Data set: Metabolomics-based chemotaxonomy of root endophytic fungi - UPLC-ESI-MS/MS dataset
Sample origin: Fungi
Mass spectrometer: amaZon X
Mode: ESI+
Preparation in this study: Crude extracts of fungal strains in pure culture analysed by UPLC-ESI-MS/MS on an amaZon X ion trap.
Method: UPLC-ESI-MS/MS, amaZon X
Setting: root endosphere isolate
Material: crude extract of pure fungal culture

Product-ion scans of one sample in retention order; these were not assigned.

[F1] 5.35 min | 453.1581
293.049 = 5, 294.945 = 6, 323.057 = 6, 330.971 = 9, 333.053 = 6, 336.954 = 7, 344.965 = 6, 347.902 = 6, 350.959 = 7, 351.982 = 10, 355.013 = 8, 360.958 = 29, 362.933 = 21, 364.948 = 15, 370.029 = 6, 374.992 = 33, 376.930 = 10, 381.005 = 21, 392.990 = 9, 393.938 = 7, 395.059 = 12, 407.011 = 7, 415.126 = 11, 416.055 = 10, 417.000 = 11, 419.117 = 7, 420.930 = 10, 421.966 = 6, 423.018 = 12, 425.002 = 15, 425.267 = 6, 432.969 = 58, 434.068 = 17, 435.015 = 100, 435.999 = 21, 436.987 = 27

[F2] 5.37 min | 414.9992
257.024 = 6, 280.978 = 8, 291.080 = 7, 293.023 = 7, 295.054 = 10, 299.006 = 6, 301.054 = 8, 307.048 = 14, 309.086 = 10, 312.985 = 6, 315.033 = 6, 318.987 = 7, 321.066 = 11, 323.027 = 6, 324.979 = 13, 327.014 = 6, 331.050 = 8, 333.049 = 8, 335.046 = 9, 337.005 = 19, 339.168 = 7, 341.076 = 8, 343.016 = 10, 349.074 = 8, 354.968 = 10, 356.997 = 10, 359.039 = 10, 361.087 = 22, 363.050 = 6, 377.043 = 50, 377.978 = 17, 379.007 = 46, 395.026 = 100, 396.074 = 20, 397.028 = 88, 398.009 = 8

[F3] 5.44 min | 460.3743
199.106 = 6, 237.126 = 3, 252.996 = 3, 309.161 = 3, 330.063 = 6, 335.104 = 5, 337.982 = 3, 350.024 = 6, 351.194 = 3, 352.065 = 35, 353.058 = 9, 354.044 = 23, 355.080 = 8, 356.038 = 15, 358.066 = 4, 366.118 = 7, 368.036 = 13, 369.039 = 4, 370.042 = 9, 382.065 = 17, 384.063 = 47, 385.048 = 11, 396.168 = 16, 397.054 = 4, 402.124 = 5, 404.046 = 5, 406.077 = 33, 407.127 = 6, 422.075 = 8, 423.076 = 6, 424.091 = 100, 425.075 = 29, 440.063 = 37, 441.072 = 23, 442.107 = 53, 443.100 = 21

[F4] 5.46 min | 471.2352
242.080 = 2, 255.062 = 2, 321.029 = 3, 334.976 = 3, 339.045 = 2, 346.921 = 4, 351.047 = 2, 362.955 = 3, 363.947 = 2, 365.006 = 17, 365.977 = 3, 366.955 = 2, 376.988 = 5, 378.941 = 2, 380.960 = 7, 382.046 = 2, 385.015 = 2, 393.038 = 2, 394.994 = 11, 397.964 = 2, 408.046 = 2, 408.971 = 2, 410.971 = 2, 411.996 = 2, 432.899 = 2, 433.996 = 2, 434.967 = 12, 436.095 = 8, 437.080 = 3, 439.079 = 2, 441.008 = 3, 451.048 = 14, 452.100 = 8, 453.040 = 100, 454.018 = 32, 455.054 = 2

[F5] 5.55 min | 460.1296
205.935 = 5, 325.998 = 6, 352.056 = 4, 354.035 = 11, 355.051 = 4, 357.986 = 6, 366.108 = 7, 367.116 = 4, 368.057 = 4, 370.033 = 6, 374.051 = 6, 379.053 = 4, 382.068 = 8, 384.109 = 15, 392.043 = 6, 392.916 = 5, 395.055 = 7, 397.077 = 5, 400.073 = 4, 406.069 = 16, 407.032 = 4, 412.008 = 5, 413.088 = 8, 414.041 = 4, 415.092 = 7, 422.073 = 36, 423.078 = 16, 424.072 = 40, 424.999 = 15, 425.135 = 4, 426.998 = 5, 428.915 = 5, 440.062 = 65, 441.050 = 100, 442.113 = 73, 443.037 = 33

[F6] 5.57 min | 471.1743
169.147 = 4, 291.954 = 4, 320.852 = 8, 322.960 = 5, 339.047 = 5, 345.072 = 5, 350.991 = 22, 363.109 = 8, 364.985 = 9, 370.052 = 10, 380.966 = 8, 381.944 = 4, 386.034 = 6, 392.963 = 11, 394.998 = 6, 395.969 = 6, 407.069 = 4, 408.071 = 7, 411.020 = 15, 412.034 = 10, 418.018 = 7, 423.035 = 8, 424.999 = 8, 432.961 = 8, 435.028 = 18, 436.058 = 34, 436.996 = 13, 438.984 = 5, 439.979 = 6, 441.011 = 13, 449.851 = 4, 450.984 = 51, 451.947 = 21, 453.047 = 100, 454.013 = 52, 454.971 = 5

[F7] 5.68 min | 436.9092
306.965 = 1, 331.010 = 2, 335.035 = 2, 347.003 = 1, 349.009 = 4, 359.037 = 1, 360.969 = 2, 362.980 = 2, 364.959 = 3, 366.074 = 2, 376.990 = 2, 378.091 = 1, 378.947 = 2, 379.972 = 2, 381.060 = 4, 382.129 = 2, 383.058 = 2, 384.115 = 1, 399.075 = 7, 400.070 = 2, 401.036 = 11, 402.032 = 4, 404.918 = 1, 416.043 = 3, 417.047 = 14, 418.035 = 4, 419.002 = 100, 420.013 = 31

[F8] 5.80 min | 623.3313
272.878 = 4, 286.934 = 4, 298.885 = 4, 300.851 = 6, 326.889 = 3, 488.962 = 2, 496.967 = 2, 500.894 = 3, 512.959 = 6, 513.996 = 3, 514.947 = 6, 516.920 = 7, 517.944 = 2, 522.822 = 2, 525.002 = 4, 525.842 = 2, 526.951 = 3, 527.849 = 2, 530.964 = 8, 531.945 = 2, 540.990 = 19, 541.967 = 9, 542.955 = 7, 543.970 = 4, 550.926 = 2, 551.846 = 2, 558.960 = 46, 559.994 = 13, 568.953 = 100, 569.964 = 38, 576.965 = 3, 578.017 = 2, 586.990 = 92, 587.961 = 29, 604.966 = 37, 605.972 = 10

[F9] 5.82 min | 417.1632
211.133 = 8, 249.070 = 7, 253.006 = 7, 261.029 = 9, 263.023 = 7, 265.039 = 8, 267.080 = 13, 279.066 = 10, 280.988 = 9, 287.048 = 10, 289.041 = 15, 291.101 = 10, 293.055 = 13, 295.075 = 16, 303.043 = 8, 304.092 = 7, 305.037 = 16, 307.030 = 14, 308.989 = 8, 311.031 = 12, 323.045 = 52, 327.007 = 9, 335.085 = 15, 341.078 = 8, 345.068 = 49, 346.037 = 13, 353.111 = 9, 363.032 = 42, 364.030 = 14, 379.007 = 9, 381.048 = 61, 382.123 = 12, 397.062 = 37, 397.999 = 13, 399.033 = 100, 400.043 = 31

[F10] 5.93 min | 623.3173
272.917 = 5, 286.925 = 4, 298.967 = 3, 314.905 = 3, 326.804 = 3, 488.838 = 3, 500.933 = 5, 501.890 = 14, 502.848 = 4, 512.952 = 7, 514.973 = 6, 516.009 = 5, 516.951 = 10, 523.003 = 3, 524.884 = 5, 530.978 = 12, 531.971 = 3, 532.932 = 7, 533.979 = 3, 540.926 = 13, 541.923 = 8, 542.898 = 6, 558.955 = 44, 559.977 = 14, 568.952 = 99, 569.965 = 31, 577.035 = 6, 584.972 = 5, 586.005 = 6, 586.987 = 100, 587.944 = 24, 593.017 = 4, 603.037 = 6, 604.112 = 5, 604.989 = 27, 605.983 = 13

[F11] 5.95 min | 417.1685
277.095 = 5, 279.040 = 8, 281.016 = 6, 285.079 = 6, 289.105 = 5, 291.032 = 6, 293.116 = 6, 295.101 = 5, 296.968 = 7, 305.079 = 10, 306.975 = 8, 309.141 = 8, 315.100 = 5, 317.044 = 7, 321.051 = 5, 323.040 = 17, 327.023 = 10, 335.111 = 12, 338.998 = 5, 343.035 = 10, 345.068 = 21, 352.066 = 5, 353.055 = 9, 356.978 = 6, 361.055 = 16, 362.142 = 6, 363.054 = 32, 379.083 = 43, 380.072 = 14, 381.017 = 48, 382.032 = 5, 396.704 = 5, 397.054 = 91, 398.039 = 37, 399.044 = 100, 400.052 = 16

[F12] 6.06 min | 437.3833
199.022 = 2, 263.084 = 1, 276.930 = 1, 289.057 = 1, 292.980 = 1, 308.085 = 2, 319.010 = 2, 321.006 = 1, 331.001 = 1, 333.043 = 2, 334.999 = 4, 347.006 = 6, 349.025 = 2, 349.962 = 2, 353.053 = 1, 361.030 = 7, 361.964 = 2, 362.969 = 3, 364.981 = 2, 376.999 = 4, 377.941 = 1, 379.020 = 6, 380.963 = 2, 383.054 = 1, 390.998 = 1, 392.125 = 1, 399.181 = 4, 400.078 = 4, 401.064 = 17, 402.002 = 6, 415.053 = 1, 417.090 = 10, 418.044 = 3, 418.998 = 100, 420.010 = 33, 421.011 = 6

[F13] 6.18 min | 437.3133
265.031 = 4, 305.988 = 4, 307.015 = 4, 319.002 = 7, 321.966 = 3, 331.017 = 5, 334.956 = 5, 345.035 = 8, 345.983 = 4, 347.049 = 11, 350.040 = 4, 359.026 = 10, 359.936 = 7, 360.980 = 11, 362.961 = 16, 364.950 = 9, 377.039 = 6, 378.988 = 11, 380.979 = 10, 382.155 = 3, 383.079 = 20, 384.107 = 5, 385.001 = 4, 390.977 = 4, 399.025 = 27, 400.050 = 10, 401.026 = 20, 401.972 = 11, 402.980 = 4, 407.024 = 8, 409.039 = 9, 417.052 = 100, 418.019 = 30, 419.030 = 68, 420.061 = 25, 421.009 = 13

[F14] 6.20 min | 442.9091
206.024 = 11, 300.063 = 3, 310.000 = 3, 316.051 = 3, 327.979 = 3, 333.079 = 3, 338.093 = 3, 342.061 = 2, 344.009 = 3, 351.109 = 4, 352.175 = 3, 353.080 = 3, 356.077 = 3, 362.100 = 13, 365.022 = 3, 366.024 = 4, 368.031 = 7, 375.030 = 3, 382.020 = 3, 383.951 = 4, 385.107 = 3, 386.041 = 5, 395.056 = 4, 397.037 = 3, 405.056 = 11, 406.067 = 8, 407.079 = 11, 408.082 = 17, 409.023 = 3, 410.926 = 6, 412.012 = 3, 416.237 = 3, 423.056 = 92, 424.042 = 54, 425.049 = 100, 426.121 = 46

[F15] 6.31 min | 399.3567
159.065 = 3, 211.063 = 4, 234.997 = 4, 249.078 = 3, 250.984 = 4, 261.112 = 5, 263.060 = 5, 267.106 = 4, 275.065 = 3, 277.092 = 5, 278.986 = 4, 289.058 = 3, 291.019 = 5, 293.076 = 4, 295.025 = 8, 297.043 = 4, 304.977 = 7, 307.039 = 6, 317.064 = 4, 321.073 = 10, 323.043 = 7, 333.068 = 4, 335.048 = 6, 339.015 = 4, 343.074 = 4, 345.031 = 16, 351.074 = 4, 361.005 = 14, 362.011 = 5, 363.041 = 29, 364.008 = 4, 379.045 = 43, 380.051 = 6, 381.016 = 100, 381.837 = 6, 382.068 = 13

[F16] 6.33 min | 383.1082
211.042 = 4, 240.988 = 2, 249.066 = 2, 252.992 = 3, 261.011 = 3, 263.055 = 2, 275.083 = 2, 277.075 = 3, 279.039 = 2, 283.007 = 2, 284.984 = 3, 293.091 = 5, 295.053 = 2, 299.026 = 7, 303.023 = 9, 304.072 = 2, 305.013 = 8, 307.073 = 3, 309.068 = 2, 317.072 = 7, 321.015 = 21, 322.091 = 6, 322.998 = 6, 325.077 = 2, 327.050 = 5, 335.034 = 7, 337.094 = 3, 339.040 = 9, 340.060 = 2, 345.006 = 52, 346.008 = 15, 347.059 = 15, 363.013 = 100, 363.987 = 21, 365.026 = 21, 366.000 = 4

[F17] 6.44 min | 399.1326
213.019 = 5, 237.053 = 4, 251.084 = 4, 265.030 = 4, 267.002 = 4, 269.048 = 4, 277.083 = 8, 279.004 = 5, 284.997 = 6, 291.037 = 6, 295.060 = 5, 303.021 = 4, 305.009 = 4, 309.036 = 5, 311.033 = 6, 319.016 = 6, 321.038 = 12, 323.042 = 5, 325.031 = 10, 333.070 = 12, 335.068 = 5, 337.033 = 14, 339.065 = 8, 343.008 = 7, 345.055 = 9, 351.089 = 12, 352.104 = 5, 353.089 = 5, 361.065 = 40, 362.074 = 11, 363.032 = 23, 364.071 = 4, 379.030 = 100, 380.021 = 23, 381.053 = 51, 382.085 = 6

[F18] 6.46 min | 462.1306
300.014 = 1, 328.070 = 1, 331.948 = 1, 344.004 = 2, 354.046 = 1, 408.155 = 5, 409.109 = 2, 424.074 = 5, 425.121 = 2, 426.137 = 22, 427.123 = 5, 442.135 = 22, 443.142 = 7, 444.121 = 100, 445.109 = 33

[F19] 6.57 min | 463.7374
300.119 = 2, 408.134 = 1, 410.175 = 9, 426.146 = 5, 427.184 = 2, 428.157 = 50, 429.202 = 2, 443.139 = 1, 444.177 = 14, 445.191 = 5, 446.147 = 100, 447.098 = 4

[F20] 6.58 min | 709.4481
416.103 = 3, 420.994 = 2, 429.043 = 4, 431.898 = 3, 469.054 = 8, 470.056 = 3, 479.036 = 7, 483.059 = 4, 497.072 = 3, 500.209 = 11, 501.176 = 3, 517.032 = 2, 525.099 = 3, 559.194 = 5, 561.053 = 3, 564.382 = 3, 568.279 = 15, 569.273 = 6, 578.351 = 4, 582.249 = 25, 583.237 = 10, 584.270 = 6, 595.291 = 2, 609.269 = 4, 613.193 = 2, 663.301 = 39, 664.330 = 20, 665.288 = 7, 676.345 = 3, 681.362 = 100, 682.353 = 34, 683.357 = 5, 689.248 = 8, 690.225 = 3, 691.358 = 31, 692.254 = 10

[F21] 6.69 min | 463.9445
300.178 = 2, 318.075 = 2, 408.133 = 4, 409.150 = 2, 410.108 = 5, 426.132 = 12, 427.147 = 6, 428.131 = 31, 429.155 = 8, 444.154 = 42, 445.142 = 11, 446.156 = 100, 447.135 = 18

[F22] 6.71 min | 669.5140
272.960 = 5, 293.945 = 11, 294.987 = 8, 308.178 = 5, 393.130 = 6, 395.047 = 31, 396.172 = 7, 406.784 = 8, 407.101 = 45, 407.972 = 6, 421.048 = 5, 426.096 = 7, 435.961 = 5, 439.032 = 56, 440.027 = 31, 441.044 = 13, 455.009 = 5, 456.030 = 6, 456.695 = 6, 457.090 = 16, 458.152 = 5, 461.085 = 12, 506.135 = 100, 507.159 = 21, 535.133 = 6, 605.236 = 6, 615.461 = 6, 635.114 = 8, 641.424 = 13, 642.263 = 6, 649.232 = 26, 650.239 = 18, 651.038 = 9, 651.270 = 6, 652.142 = 10, 653.075 = 7

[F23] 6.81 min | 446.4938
161.056 = 2, 173.043 = 2, 189.907 = 3, 203.132 = 5, 204.046 = 2, 205.986 = 9, 208.126 = 7, 211.045 = 3, 229.091 = 2, 298.004 = 5, 300.047 = 5, 302.080 = 2, 314.102 = 3, 316.109 = 4, 318.143 = 3, 321.369 = 3, 323.131 = 4, 326.007 = 3, 328.035 = 4, 345.071 = 2, 354.136 = 5, 367.140 = 3, 368.047 = 5, 370.151 = 3, 372.047 = 2, 382.168 = 3, 384.161 = 2, 400.273 = 4, 408.061 = 4, 410.131 = 31, 411.160 = 9, 418.149 = 3, 426.076 = 10, 427.069 = 3, 428.133 = 100, 429.085 = 22

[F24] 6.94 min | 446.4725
206.013 = 5, 208.024 = 2, 218.051 = 2, 300.015 = 5, 302.050 = 2, 314.121 = 2, 316.095 = 3, 318.073 = 2, 319.137 = 2, 326.094 = 3, 328.091 = 4, 329.103 = 2, 330.056 = 2, 339.059 = 2, 340.067 = 2, 344.067 = 6, 345.076 = 3, 346.072 = 11, 349.022 = 3, 354.073 = 2, 358.088 = 2, 359.088 = 1, 370.055 = 2, 390.044 = 2, 400.083 = 3, 401.093 = 2, 408.098 = 11, 409.141 = 4, 410.132 = 31, 411.156 = 8, 414.886 = 2, 426.110 = 100, 427.099 = 27, 428.128 = 58, 429.123 = 20, 441.026 = 2

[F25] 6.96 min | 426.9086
205.974 = 2, 220.099 = 2, 227.042 = 2, 290.998 = 2, 298.000 = 2, 316.071 = 3, 319.054 = 2, 326.054 = 6, 327.069 = 2, 328.068 = 2, 330.139 = 2, 339.970 = 2, 344.022 = 8, 344.927 = 2, 350.055 = 3, 351.035 = 2, 352.022 = 2, 353.016 = 3, 359.000 = 2, 362.946 = 4, 367.032 = 3, 370.045 = 2, 376.981 = 2, 379.027 = 2, 380.040 = 2, 380.938 = 3, 389.103 = 3, 389.995 = 7, 391.178 = 3, 393.054 = 2, 395.033 = 3, 397.098 = 3, 407.093 = 58, 408.064 = 100, 409.051 = 38, 410.034 = 10

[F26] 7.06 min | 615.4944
218.993 = 4, 270.934 = 7, 350.994 = 6, 431.038 = 4, 435.055 = 13, 447.023 = 9, 453.091 = 20, 455.135 = 6, 459.073 = 9, 460.092 = 4, 465.093 = 20, 466.070 = 9, 477.095 = 27, 478.062 = 7, 483.095 = 15, 483.993 = 5, 495.092 = 51, 496.086 = 13, 501.130 = 38, 502.073 = 14, 513.160 = 5, 519.157 = 100, 520.131 = 30, 525.117 = 18, 526.031 = 5, 531.133 = 18, 543.170 = 26, 544.159 = 12, 549.102 = 28, 550.090 = 7, 561.136 = 22, 562.139 = 7, 579.178 = 17, 580.135 = 5, 597.146 = 43, 598.192 = 10

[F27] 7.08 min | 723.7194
401.127 = 4, 419.057 = 4, 420.168 = 3, 446.195 = 4, 483.111 = 5, 484.120 = 4, 514.224 = 14, 525.179 = 8, 578.211 = 5, 582.296 = 26, 583.290 = 15, 592.268 = 13, 593.149 = 5, 596.285 = 24, 597.273 = 12, 609.216 = 5, 610.288 = 5, 624.225 = 6, 648.334 = 4, 663.345 = 32, 664.318 = 16, 677.403 = 51, 678.394 = 16, 679.379 = 8, 688.222 = 4, 691.331 = 18, 692.386 = 6, 693.340 = 5, 695.384 = 100, 696.371 = 39, 697.477 = 10, 703.106 = 4, 703.450 = 5, 704.305 = 10, 705.363 = 39, 706.329 = 13

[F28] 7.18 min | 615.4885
351.089 = 7, 435.104 = 17, 436.057 = 4, 447.095 = 13, 448.047 = 5, 453.107 = 13, 455.010 = 5, 459.080 = 6, 465.068 = 21, 466.069 = 4, 477.139 = 22, 478.110 = 6, 483.049 = 11, 484.084 = 8, 495.134 = 69, 496.143 = 17, 497.148 = 5, 501.118 = 52, 502.101 = 14, 513.089 = 6, 519.155 = 100, 520.127 = 26, 525.112 = 23, 526.125 = 10, 531.057 = 16, 532.094 = 5, 543.118 = 33, 544.149 = 7, 549.139 = 32, 561.139 = 23, 562.140 = 5, 579.157 = 14, 580.189 = 4, 597.174 = 36, 597.328 = 4, 598.172 = 11

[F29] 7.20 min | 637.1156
359.028 = 5, 389.025 = 6, 405.037 = 6, 406.951 = 13, 407.925 = 4, 409.027 = 7, 425.023 = 9, 463.034 = 4, 469.039 = 7, 487.048 = 8, 488.084 = 3, 493.092 = 11, 505.022 = 4, 517.120 = 17, 518.103 = 5, 523.067 = 22, 524.072 = 6, 541.108 = 36, 542.102 = 10, 547.125 = 16, 548.135 = 4, 557.154 = 7, 558.134 = 4, 559.153 = 22, 560.153 = 4, 571.157 = 33, 572.190 = 7, 575.183 = 9, 576.103 = 3, 583.200 = 4, 584.157 = 3, 593.257 = 3, 601.195 = 52, 602.161 = 19, 619.168 = 100, 620.206 = 25

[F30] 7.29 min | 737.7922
335.124 = 2, 398.061 = 2, 415.122 = 2, 425.151 = 3, 433.139 = 4, 443.088 = 2, 460.156 = 2, 478.200 = 2, 483.096 = 3, 497.169 = 2, 498.104 = 2, 510.090 = 2, 525.220 = 4, 528.289 = 11, 553.170 = 3, 587.278 = 2, 596.303 = 37, 597.293 = 16, 598.189 = 3, 606.311 = 9, 610.283 = 11, 611.300 = 12, 612.396 = 2, 623.362 = 6, 624.286 = 5, 638.374 = 4, 651.241 = 2, 677.287 = 2, 691.365 = 48, 692.414 = 13, 693.388 = 5, 709.401 = 100, 710.363 = 46, 711.334 = 10, 719.380 = 30, 720.397 = 9

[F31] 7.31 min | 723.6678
376.082 = 4, 401.091 = 3, 415.220 = 2, 429.098 = 5, 446.112 = 2, 475.064 = 2, 483.125 = 6, 484.197 = 2, 497.185 = 3, 510.249 = 2, 511.085 = 3, 514.266 = 11, 515.181 = 3, 539.227 = 6, 541.225 = 2, 542.214 = 3, 566.236 = 2, 582.239 = 26, 583.240 = 10, 584.226 = 2, 592.334 = 7, 596.269 = 16, 597.261 = 9, 609.320 = 4, 610.321 = 3, 623.248 = 2, 624.329 = 4, 638.350 = 2, 677.399 = 40, 678.366 = 23, 679.387 = 8, 695.382 = 100, 696.386 = 37, 697.348 = 8, 705.348 = 31, 706.364 = 11

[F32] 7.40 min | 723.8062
415.043 = 2, 420.234 = 2, 444.027 = 2, 469.091 = 2, 483.119 = 5, 484.124 = 6, 511.038 = 2, 514.232 = 12, 515.258 = 3, 539.160 = 6, 541.161 = 2, 542.198 = 2, 560.336 = 2, 564.356 = 2, 582.266 = 21, 582.375 = 4, 583.257 = 10, 584.340 = 3, 592.293 = 8, 596.236 = 20, 597.291 = 11, 598.217 = 2, 606.262 = 3, 609.262 = 3, 610.287 = 4, 624.317 = 5, 677.363 = 52, 678.387 = 22, 679.352 = 5, 695.379 = 100, 696.368 = 39, 697.359 = 5, 697.529 = 2, 705.328 = 36, 706.309 = 8, 707.501 = 2

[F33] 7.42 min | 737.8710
376.069 = 6, 425.137 = 9, 429.104 = 4, 433.154 = 5, 483.210 = 5, 493.185 = 4, 514.221 = 18, 515.326 = 9, 528.180 = 4, 539.208 = 21, 542.207 = 8, 592.278 = 12, 593.315 = 5, 596.319 = 20, 597.258 = 19, 606.305 = 6, 610.321 = 7, 611.355 = 8, 623.298 = 8, 624.304 = 6, 638.251 = 5, 661.426 = 5, 677.363 = 75, 678.322 = 33, 679.389 = 7, 691.396 = 26, 692.355 = 7, 693.332 = 7, 705.373 = 48, 706.357 = 15, 709.413 = 100, 710.402 = 27, 717.360 = 9, 718.334 = 6, 719.402 = 24, 720.311 = 8

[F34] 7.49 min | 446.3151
145.042 = 1, 206.027 = 5, 208.066 = 2, 219.972 = 1, 232.014 = 2, 234.126 = 1, 246.049 = 2, 284.111 = 2, 286.032 = 3, 288.121 = 2, 298.058 = 3, 300.103 = 6, 302.074 = 3, 316.069 = 2, 318.105 = 3, 326.113 = 3, 328.106 = 2, 330.107 = 12, 331.167 = 3, 340.073 = 2, 344.075 = 2, 349.093 = 1, 354.070 = 5, 358.004 = 1, 360.098 = 1, 370.137 = 2, 372.084 = 1, 382.154 = 1, 400.110 = 2, 408.183 = 2, 410.146 = 66, 411.112 = 16, 426.144 = 10, 427.101 = 4, 428.132 = 100, 429.096 = 30

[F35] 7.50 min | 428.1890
171.147 = 3, 173.022 = 3, 174.973 = 4, 195.050 = 3, 203.051 = 3, 203.923 = 3, 206.011 = 18, 218.051 = 4, 265.155 = 4, 284.047 = 3, 286.015 = 3, 297.963 = 3, 300.055 = 7, 302.012 = 3, 312.009 = 4, 316.195 = 3, 322.749 = 3, 326.047 = 16, 327.029 = 3, 328.104 = 5, 330.023 = 5, 340.082 = 8, 344.080 = 36, 345.123 = 10, 346.085 = 9, 354.093 = 5, 355.046 = 5, 368.175 = 3, 370.086 = 6, 372.094 = 4, 382.167 = 6, 392.160 = 6, 408.036 = 10, 409.034 = 5, 410.125 = 100, 411.143 = 31

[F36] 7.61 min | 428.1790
199.062 = 2, 206.029 = 16, 229.075 = 2, 274.110 = 3, 300.027 = 3, 302.100 = 6, 312.026 = 2, 316.104 = 2, 318.014 = 4, 321.048 = 2, 326.069 = 5, 327.121 = 2, 328.084 = 3, 340.127 = 3, 342.114 = 2, 344.024 = 10, 344.142 = 2, 345.123 = 2, 346.052 = 3, 354.066 = 4, 363.023 = 2, 364.085 = 4, 366.037 = 2, 367.116 = 2, 368.083 = 3, 370.114 = 2, 382.122 = 7, 383.136 = 2, 392.136 = 2, 400.148 = 4, 407.127 = 5, 408.131 = 22, 409.101 = 10, 410.112 = 100, 411.069 = 17, 425.077 = 2

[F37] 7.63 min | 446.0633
206.028 = 5, 220.043 = 1, 234.034 = 1, 286.047 = 2, 288.035 = 5, 300.087 = 4, 302.066 = 4, 314.006 = 2, 316.045 = 2, 318.102 = 3, 326.106 = 2, 328.137 = 6, 329.035 = 3, 330.108 = 7, 342.071 = 1, 343.086 = 1, 344.071 = 2, 354.073 = 5, 355.088 = 1, 370.107 = 3, 408.111 = 4, 409.202 = 2, 410.132 = 72, 411.121 = 15, 426.121 = 11, 427.117 = 4, 428.141 = 100, 429.131 = 26

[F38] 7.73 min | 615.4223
342.990 = 9, 351.012 = 13, 431.009 = 14, 435.019 = 37, 436.053 = 15, 440.989 = 12, 447.076 = 18, 452.993 = 9, 455.059 = 9, 459.015 = 29, 465.083 = 17, 475.112 = 10, 477.086 = 95, 478.126 = 29, 483.021 = 13, 495.071 = 55, 496.075 = 17, 501.087 = 100, 502.082 = 29, 513.101 = 26, 519.131 = 84, 520.060 = 21, 525.138 = 72, 526.063 = 22, 531.113 = 51, 532.059 = 13, 543.084 = 65, 544.117 = 27, 549.152 = 24, 550.126 = 12, 561.090 = 33, 579.138 = 54, 580.107 = 15, 595.078 = 10, 597.183 = 93, 598.229 = 18

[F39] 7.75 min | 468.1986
178.822 = 9, 212.020 = 13, 240.866 = 11, 252.866 = 17, 287.084 = 16, 298.834 = 12, 324.959 = 9, 332.053 = 13, 334.982 = 7, 343.053 = 7, 350.959 = 7, 354.174 = 26, 369.993 = 7, 376.959 = 8, 387.115 = 8, 388.116 = 16, 393.238 = 17, 406.130 = 16, 406.943 = 25, 408.143 = 25, 409.803 = 7, 412.053 = 10, 414.089 = 9, 419.894 = 16, 420.991 = 9, 424.045 = 18, 426.076 = 13, 430.052 = 8, 432.132 = 9, 434.115 = 7, 435.014 = 30, 436.959 = 16, 448.154 = 100, 449.066 = 26, 450.102 = 79, 450.905 = 8

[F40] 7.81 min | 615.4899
307.000 = 5, 350.993 = 5, 386.990 = 4, 435.030 = 20, 447.035 = 14, 448.151 = 3, 451.128 = 4, 453.088 = 10, 455.043 = 6, 459.073 = 6, 465.055 = 17, 475.150 = 4, 477.082 = 20, 483.088 = 13, 484.107 = 5, 495.138 = 48, 496.101 = 14, 501.085 = 52, 502.143 = 22, 513.059 = 5, 519.111 = 100, 520.073 = 27, 525.136 = 16, 526.112 = 6, 531.088 = 22, 532.125 = 5, 543.148 = 34, 544.156 = 6, 549.091 = 22, 550.113 = 7, 561.124 = 25, 562.120 = 4, 579.159 = 20, 580.172 = 7, 597.170 = 45, 598.158 = 14
